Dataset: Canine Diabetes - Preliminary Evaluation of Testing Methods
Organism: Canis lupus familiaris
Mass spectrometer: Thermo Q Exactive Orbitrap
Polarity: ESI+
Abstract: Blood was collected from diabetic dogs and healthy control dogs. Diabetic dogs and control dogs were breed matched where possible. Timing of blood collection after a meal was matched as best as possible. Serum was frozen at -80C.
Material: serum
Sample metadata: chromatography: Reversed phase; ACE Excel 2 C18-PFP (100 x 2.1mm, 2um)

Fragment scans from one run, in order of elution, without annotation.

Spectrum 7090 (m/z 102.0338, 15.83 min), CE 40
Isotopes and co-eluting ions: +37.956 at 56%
(59.061, 27)
(60.045, 100)
(61.040, 7)
(61.048, 5)

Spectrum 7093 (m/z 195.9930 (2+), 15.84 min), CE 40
(51.940, 10)
(68.943, 44)
(72.937, 12)
(83.930, 12)
(85.945, 12)
(102.949, 42)
(103.956, 15)
(113.964, 11)
(125.964, 54)
(126.973, 14)
(143.975, 22)
(144.982, 14)
(149.961, 14)
(155.974, 100)
(175.289, 10)
(178.991, 44)
(229.242, 12)
(250.585, 12)
(266.926, 11)
(279.798, 11)

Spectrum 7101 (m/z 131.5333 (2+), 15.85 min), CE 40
(57.935, 2)
(76.496, 2)
(78.999, 3)
(88.004, 62)
(89.002, 14)
(97.010, 100)
(97.511, 5)
(98.007, 25)
(99.512, 24)
(100.510, 6)
(106.015, 15)
(107.012, 3)
(108.517, 14)
(109.515, 3)
(111.020, 2)
(115.964, 22)
(116.972, 8)
(117.959, 5)
(118.967, 2)
(133.974, 14)
(135.970, 4)
(138.980, 3)

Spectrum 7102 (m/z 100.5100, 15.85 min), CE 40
(59.061, 30)
(60.045, 100)

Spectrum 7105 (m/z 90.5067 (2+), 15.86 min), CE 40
(51.396, 91)
(53.057, 87)
(57.500, 92)
(70.677, 100)
(88.042, 97)
(112.197, 99)
(152.839, 94)
(165.851, 98)

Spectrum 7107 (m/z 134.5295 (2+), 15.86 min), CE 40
(80.996, 2)
(90.001, 52)
(90.502, 5)
(91.001, 36)
(99.006, 100)
(99.508, 8)
(100.006, 58)
(101.509, 28)
(102.509, 25)
(108.011, 13)
(109.011, 9)
(110.514, 14)
(111.514, 9)
(113.017, 5)
(119.957, 17)
(120.966, 7)
(121.957, 10)
(122.965, 4)
(137.967, 16)
(139.967, 9)
(142.973, 2)
(160.983, 2)

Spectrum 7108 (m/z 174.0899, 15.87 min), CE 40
(77.519, 50)
(92.904, 100)
(128.903, 51)

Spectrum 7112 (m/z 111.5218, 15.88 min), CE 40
(78.999, 11)
(88.004, 81)
(89.002, 58)
(97.010, 100)
(98.007, 58)
(104.994, 8)
(106.015, 19)

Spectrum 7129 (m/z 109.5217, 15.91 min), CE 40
(54.938, 2)
(60.998, 2)
(65.993, 2)
(69.045, 10)
(70.942, 2)
(71.940, 9)
(72.937, 6)
(74.998, 37)
(77.999, 3)
(84.003, 17)
(86.007, 3)
(87.004, 100)
(90.948, 2)
(96.009, 21)
(98.013, 12)

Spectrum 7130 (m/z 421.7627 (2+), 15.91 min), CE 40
(74.260, 6)
(76.346, 6)
(86.097, 100)
(95.086, 7)
(98.984, 12)
(125.000, 28)
(131.000, 10)
(140.984, 11)
(149.023, 10)
(155.591, 6)
(163.016, 22)
(174.990, 15)
(184.073, 24)
(189.005, 25)
(201.004, 6)
(354.967, 7)
(439.964, 6)
(464.826, 7)
(506.363, 55)
(507.362, 7)
(588.978, 6)
(616.813, 7)

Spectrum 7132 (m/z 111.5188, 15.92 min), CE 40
(51.001, 6)
(70.066, 6)
(75.087, 6)
(88.004, 66)
(89.002, 26)
(97.010, 100)
(98.007, 48)
(106.015, 12)

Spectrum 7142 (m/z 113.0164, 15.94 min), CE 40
(89.002, 90)
(98.008, 100)
(99.006, 24)
(107.013, 24)

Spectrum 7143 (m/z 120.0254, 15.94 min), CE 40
(50.067, 16)
(60.045, 100)
(92.076, 40)
(99.136, 19)

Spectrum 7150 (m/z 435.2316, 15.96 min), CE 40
(59.031, 24)
(61.011, 25)
(62.990, 6)
(73.047, 10)
(75.026, 23)
(77.006, 5)
(77.042, 100)
(78.041, 9)
(79.021, 31)
(86.097, 5)
(91.058, 58)
(92.056, 4)
(93.037, 63)
(94.036, 4)
(95.016, 11)
(100.057, 8)
(105.073, 10)
(114.074, 4)
(116.053, 4)
(119.088, 4)
(411.213, 12)
(412.214, 8)

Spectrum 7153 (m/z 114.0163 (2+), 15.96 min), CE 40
(55.054, 7)
(55.373, 8)
(65.905, 8)
(71.029, 30)
(72.068, 8)
(72.081, 11)
(74.060, 15)
(78.583, 7)
(83.061, 100)
(90.001, 54)
(91.001, 44)
(94.092, 8)
(99.006, 71)
(100.006, 34)
(115.845, 8)
(118.371, 7)
(118.380, 7)
(119.957, 13)
(120.965, 11)
(121.323, 8)
(121.966, 10)
(137.968, 10)

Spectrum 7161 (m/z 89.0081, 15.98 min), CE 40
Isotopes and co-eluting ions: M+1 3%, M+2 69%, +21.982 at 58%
(57.034, 18)
(70.065, 100)
(72.081, 21)

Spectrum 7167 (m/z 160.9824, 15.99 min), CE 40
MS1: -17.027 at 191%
(142.967, 100)

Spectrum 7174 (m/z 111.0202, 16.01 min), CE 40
(87.004, 11)
(88.004, 84)
(89.002, 13)
(97.010, 100)
(98.007, 29)
(106.015, 14)

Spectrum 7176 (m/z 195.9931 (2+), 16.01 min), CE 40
(51.922, 14)
(52.936, 14)
(67.935, 15)
(68.943, 69)
(72.789, 16)
(96.938, 18)
(101.964, 14)
(102.948, 66)
(103.956, 14)
(122.193, 14)
(125.964, 72)
(126.971, 15)
(131.950, 15)
(143.975, 19)
(144.984, 16)
(149.962, 15)
(153.959, 14)
(155.975, 100)
(167.972, 17)
(178.991, 26)
(265.841, 15)
(289.942, 14)

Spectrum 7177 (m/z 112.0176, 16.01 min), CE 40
(88.004, 54)
(89.002, 48)
(97.010, 100)
(98.007, 96)
(107.013, 15)

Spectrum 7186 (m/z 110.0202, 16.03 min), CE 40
(54.924, 7)
(74.998, 10)
(84.003, 11)
(87.004, 71)
(88.004, 86)
(96.009, 18)
(97.009, 100)
(103.966, 7)
(106.015, 8)

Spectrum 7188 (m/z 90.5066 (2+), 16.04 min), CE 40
(52.468, 89)
(52.971, 87)
(132.020, 100)
(154.488, 95)

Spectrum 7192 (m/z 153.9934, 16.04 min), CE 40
(59.930, 2)
(71.940, 2)
(89.002, 67)
(90.001, 16)
(91.001, 1)
(98.007, 100)
(99.006, 26)
(100.006, 2)
(101.011, 9)
(107.012, 11)
(108.011, 1)
(110.016, 4)
(112.018, 9)
(113.017, 4)
(117.959, 25)
(118.968, 9)
(119.957, 6)
(120.965, 1)
(135.970, 15)
(137.968, 4)
(140.975, 3)
(142.973, 1)

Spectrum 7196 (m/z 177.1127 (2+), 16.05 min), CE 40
(53.605, 73)
(53.809, 51)
(56.557, 57)
(63.615, 53)
(67.339, 54)
(94.258, 56)
(94.899, 81)
(118.087, 100)
(118.289, 59)
(118.967, 55)
(136.086, 54)
(148.087, 88)
(153.937, 81)
(177.114, 88)
(221.952, 59)
(227.155, 63)
(324.048, 67)
(337.812, 59)

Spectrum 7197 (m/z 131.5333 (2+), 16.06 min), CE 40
(57.935, 2)
(78.999, 2)
(88.004, 63)
(88.506, 3)
(89.002, 17)
(97.010, 100)
(97.512, 5)
(98.007, 27)
(99.512, 24)
(100.510, 6)
(106.015, 15)
(107.012, 4)
(108.517, 13)
(109.515, 3)
(111.020, 2)
(115.964, 21)
(116.972, 8)
(117.960, 5)
(118.967, 2)
(133.975, 15)
(135.970, 4)
(138.980, 4)

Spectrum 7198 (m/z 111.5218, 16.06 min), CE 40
(63.948, 4)
(88.004, 62)
(89.002, 29)
(91.096, 6)
(97.009, 100)
(98.007, 35)
(101.929, 5)
(106.015, 9)
(107.012, 6)

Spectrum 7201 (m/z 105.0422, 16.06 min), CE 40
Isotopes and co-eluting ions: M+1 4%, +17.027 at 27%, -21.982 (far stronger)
(60.081, 6)
(64.016, 100)
(96.044, 6)
(105.045, 63)

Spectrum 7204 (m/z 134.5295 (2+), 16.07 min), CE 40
(80.995, 2)
(90.001, 51)
(90.502, 5)
(91.001, 35)
(98.508, 2)
(99.006, 100)
(99.508, 2)
(100.006, 52)
(101.509, 18)
(102.509, 17)
(108.012, 12)
(109.011, 8)
(110.514, 11)
(111.514, 8)
(113.017, 5)
(119.957, 19)
(120.965, 7)
(121.957, 12)
(122.965, 5)
(137.967, 16)
(139.967, 10)
(142.974, 5)

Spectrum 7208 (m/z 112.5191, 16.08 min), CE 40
(53.059, 7)
(54.035, 8)
(83.061, 31)
(89.002, 56)
(98.007, 100)
(99.006, 10)

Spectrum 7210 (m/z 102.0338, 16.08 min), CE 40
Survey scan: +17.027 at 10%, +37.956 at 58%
(59.061, 29)
(60.045, 100)
(61.040, 6)
(61.048, 5)

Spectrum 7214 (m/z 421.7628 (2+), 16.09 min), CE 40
(71.073, 21)
(71.086, 6)
(86.096, 100)
(95.085, 8)
(102.092, 7)
(125.000, 30)
(127.112, 21)
(131.000, 8)
(140.985, 8)
(143.000, 5)
(149.023, 7)
(155.000, 6)
(157.015, 6)
(163.016, 16)
(174.990, 9)
(184.073, 19)
(185.010, 7)
(189.005, 34)
(203.021, 5)
(337.168, 9)
(506.362, 65)
(507.366, 19)

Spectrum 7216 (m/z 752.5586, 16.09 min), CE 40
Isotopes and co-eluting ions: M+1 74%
(67.054, 100)
(76.991, 58)
(81.070, 97)
(84.986, 52)
(93.070, 85)
(100.126, 49)
(116.945, 64)
(447.109, 66)
(561.496, 65)
(564.385, 74)

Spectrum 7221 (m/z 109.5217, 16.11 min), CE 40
(54.938, 2)
(65.992, 2)
(68.050, 3)
(69.045, 10)
(71.940, 8)
(72.937, 2)
(74.998, 24)
(77.999, 2)
(82.065, 2)
(84.003, 21)
(86.007, 2)
(87.004, 100)
(90.948, 2)
(96.009, 22)
(98.013, 11)
(101.874, 1)

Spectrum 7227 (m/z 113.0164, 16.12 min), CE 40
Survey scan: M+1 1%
(54.034, 10)
(83.061, 23)
(89.002, 64)
(90.001, 16)
(98.007, 100)
(99.006, 15)
(107.013, 14)

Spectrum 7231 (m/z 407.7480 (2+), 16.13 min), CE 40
(68.932, 41)
(69.070, 42)
(86.097, 100)
(90.304, 43)
(97.198, 41)
(104.767, 38)
(111.230, 41)
(113.714, 45)
(135.538, 42)
(146.079, 40)
(149.023, 63)
(163.017, 45)
(184.073, 75)
(202.570, 45)
(254.503, 50)
(329.665, 47)
(384.920, 50)
(478.331, 61)

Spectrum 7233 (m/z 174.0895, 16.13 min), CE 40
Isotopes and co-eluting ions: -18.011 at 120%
(89.036, 64)
(92.037, 77)
(92.904, 100)
(132.055, 79)
(151.941, 88)

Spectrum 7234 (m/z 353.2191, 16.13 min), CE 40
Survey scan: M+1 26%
(54.073, 9)
(69.065, 11)
(112.853, 10)
(124.087, 15)
(148.087, 100)
(230.140, 97)

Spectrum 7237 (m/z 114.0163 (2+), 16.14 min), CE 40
(52.288, 9)
(54.034, 11)
(69.070, 9)
(71.029, 21)
(72.081, 11)
(73.076, 14)
(74.060, 11)
(75.007, 9)
(80.034, 15)
(82.667, 9)
(83.060, 93)
(88.348, 9)
(90.001, 59)
(91.001, 44)
(99.006, 100)
(100.006, 60)
(101.509, 34)
(102.509, 11)
(108.011, 11)
(119.957, 32)
(137.968, 20)
(191.373, 11)

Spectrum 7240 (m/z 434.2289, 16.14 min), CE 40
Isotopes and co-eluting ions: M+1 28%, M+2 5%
(55.055, 4)
(59.031, 26)
(61.011, 27)
(62.990, 5)
(73.047, 11)
(75.026, 25)
(77.005, 4)
(77.042, 100)
(79.021, 29)
(86.096, 8)
(91.058, 54)
(93.037, 56)
(95.016, 8)
(100.058, 7)
(105.073, 11)
(114.073, 4)
(119.089, 4)
(184.073, 3)
(341.134, 3)
(411.213, 18)
(412.214, 4)
(434.229, 4)

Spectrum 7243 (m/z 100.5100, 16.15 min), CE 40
(59.061, 28)
(60.045, 100)

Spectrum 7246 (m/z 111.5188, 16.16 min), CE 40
(88.004, 51)
(89.002, 28)
(97.010, 100)
(98.007, 34)
(106.015, 8)

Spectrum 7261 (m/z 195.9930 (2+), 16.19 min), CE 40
(51.940, 26)
(68.943, 30)
(83.930, 20)
(92.077, 15)
(102.948, 53)
(117.754, 13)
(125.964, 35)
(143.234, 15)
(149.962, 22)
(155.974, 100)
(167.971, 18)
(178.991, 26)

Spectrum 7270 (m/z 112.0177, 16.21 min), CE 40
(88.004, 34)
(89.002, 19)
(97.010, 76)
(98.007, 100)
(107.012, 18)

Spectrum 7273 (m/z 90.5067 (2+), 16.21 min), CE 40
(52.782, 18)
(54.050, 17)
(58.987, 19)
(71.008, 20)
(92.076, 100)
(120.853, 19)

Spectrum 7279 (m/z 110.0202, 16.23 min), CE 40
(64.069, 6)
(69.045, 8)
(74.998, 8)
(84.002, 10)
(87.004, 57)
(88.004, 60)
(96.009, 10)
(97.009, 100)
(106.015, 12)

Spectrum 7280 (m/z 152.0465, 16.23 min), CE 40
(57.935, 3)
(78.999, 6)
(88.004, 82)
(89.002, 21)
(97.010, 100)
(98.007, 26)
(100.014, 4)
(102.956, 1)
(106.015, 10)
(107.012, 3)
(109.019, 1)
(111.020, 13)
(112.018, 4)
(115.964, 25)
(116.972, 10)
(117.959, 6)
(118.967, 2)
(120.026, 1)
(133.975, 17)
(135.970, 3)
(138.980, 6)
(140.975, 2)

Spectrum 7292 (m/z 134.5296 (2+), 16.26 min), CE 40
(90.001, 58)
(90.502, 4)
(91.001, 30)
(98.508, 2)
(99.006, 100)
(99.507, 7)
(100.006, 55)
(101.509, 26)
(102.509, 14)
(108.011, 13)
(109.011, 8)
(110.514, 13)
(111.514, 5)
(113.017, 6)
(114.017, 4)
(119.957, 19)
(120.965, 10)
(121.957, 10)
(122.965, 5)
(137.967, 13)
(139.967, 9)
(142.974, 2)

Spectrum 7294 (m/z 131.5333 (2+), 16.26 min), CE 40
(57.935, 2)
(76.496, 3)
(78.999, 3)
(88.004, 62)
(88.506, 2)
(89.002, 14)
(97.010, 100)
(97.512, 6)
(98.007, 27)
(99.512, 22)
(100.510, 6)
(106.015, 16)
(107.012, 3)
(108.517, 12)
(109.515, 4)
(115.964, 22)
(116.972, 9)
(117.959, 5)
(118.967, 2)
(133.974, 15)
(135.970, 3)
(138.980, 4)

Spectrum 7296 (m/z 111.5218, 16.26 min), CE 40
(58.944, 6)
(60.966, 5)
(78.999, 6)
(88.004, 62)
(89.002, 13)
(97.010, 100)
(98.007, 47)

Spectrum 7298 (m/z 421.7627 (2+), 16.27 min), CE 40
(69.070, 5)
(71.073, 21)
(86.096, 100)
(92.084, 8)
(98.984, 6)
(104.107, 7)
(124.999, 28)
(131.000, 16)
(140.985, 9)
(143.000, 7)
(157.016, 7)
(163.016, 27)
(169.016, 6)
(174.990, 22)
(184.073, 27)
(189.005, 26)
(191.001, 6)
(203.022, 8)
(337.168, 29)
(447.288, 5)
(506.362, 67)
(507.362, 18)

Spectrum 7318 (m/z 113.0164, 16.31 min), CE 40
(83.061, 15)
(89.002, 76)
(98.007, 100)
(99.006, 32)
(107.013, 17)
(109.863, 12)

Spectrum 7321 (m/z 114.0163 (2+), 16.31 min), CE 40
(54.034, 15)
(63.205, 11)
(71.029, 54)
(71.403, 13)
(73.076, 11)
(74.060, 19)
(83.060, 100)
(85.237, 11)
(90.001, 97)
(91.001, 24)
(92.083, 39)
(99.006, 57)
(100.006, 98)
(119.957, 22)
(123.964, 16)
(138.452, 10)
(179.171, 13)
(192.283, 11)

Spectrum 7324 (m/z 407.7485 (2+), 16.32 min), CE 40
(66.121, 16)
(75.132, 16)
(76.551, 17)
(81.122, 18)
(86.096, 100)
(98.985, 17)
(120.868, 17)
(125.000, 27)
(159.421, 18)
(184.074, 95)
(185.010, 17)
(188.298, 18)
(205.832, 17)
(239.484, 18)
(478.328, 65)

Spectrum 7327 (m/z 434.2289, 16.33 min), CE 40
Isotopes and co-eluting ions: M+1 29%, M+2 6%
(59.032, 22)
(61.011, 24)
(62.990, 5)
(73.047, 10)
(75.026, 20)
(77.005, 4)
(77.042, 100)
(79.021, 28)
(81.000, 5)
(86.097, 10)
(91.058, 58)
(93.037, 62)
(95.016, 10)
(100.057, 7)
(105.073, 10)
(114.073, 5)
(116.052, 6)
(119.088, 4)
(184.073, 4)
(411.214, 21)
(412.213, 4)
(434.229, 6)

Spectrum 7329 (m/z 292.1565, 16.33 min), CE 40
(51.532, 25)
(58.801, 22)
(92.083, 100)
(194.962, 40)

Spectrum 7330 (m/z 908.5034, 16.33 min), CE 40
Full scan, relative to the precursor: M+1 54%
(86.096, 15)
(104.107, 100)
(285.306, 11)
(305.981, 59)
(908.502, 27)

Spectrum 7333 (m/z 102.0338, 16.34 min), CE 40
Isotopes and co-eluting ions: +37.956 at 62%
(59.061, 29)
(60.045, 100)
(61.040, 8)
(61.048, 5)

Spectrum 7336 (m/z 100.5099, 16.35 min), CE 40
(59.061, 25)
(60.045, 100)

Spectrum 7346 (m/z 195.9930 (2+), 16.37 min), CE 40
(51.940, 30)
(53.142, 15)
(53.520, 16)
(68.943, 17)
(73.267, 17)
(85.946, 23)
(92.077, 54)
(93.747, 17)
(103.956, 24)
(111.405, 15)
(111.859, 15)
(125.964, 31)
(143.975, 39)
(151.770, 18)
(155.974, 100)
(178.990, 26)
(327.792, 20)
(337.547, 18)

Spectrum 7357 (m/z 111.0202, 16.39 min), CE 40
(50.005, 6)
(88.004, 75)
(89.001, 10)
(94.071, 7)
(96.946, 6)
(97.010, 100)
(98.007, 28)
(106.014, 11)

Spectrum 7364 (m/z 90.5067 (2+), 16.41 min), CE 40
(62.161, 96)
(66.559, 78)
(68.564, 78)
(100.662, 92)
(104.718, 80)
(110.747, 80)
(124.293, 100)

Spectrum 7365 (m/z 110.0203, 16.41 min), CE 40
(69.045, 10)
(71.940, 8)
(73.089, 7)
(74.997, 8)
(84.003, 11)
(87.004, 54)
(88.004, 47)
(96.009, 13)
(97.010, 100)
(106.015, 7)

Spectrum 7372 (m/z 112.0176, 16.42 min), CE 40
(83.060, 10)
(88.004, 38)
(89.002, 43)
(97.010, 50)
(98.007, 100)
(105.937, 10)
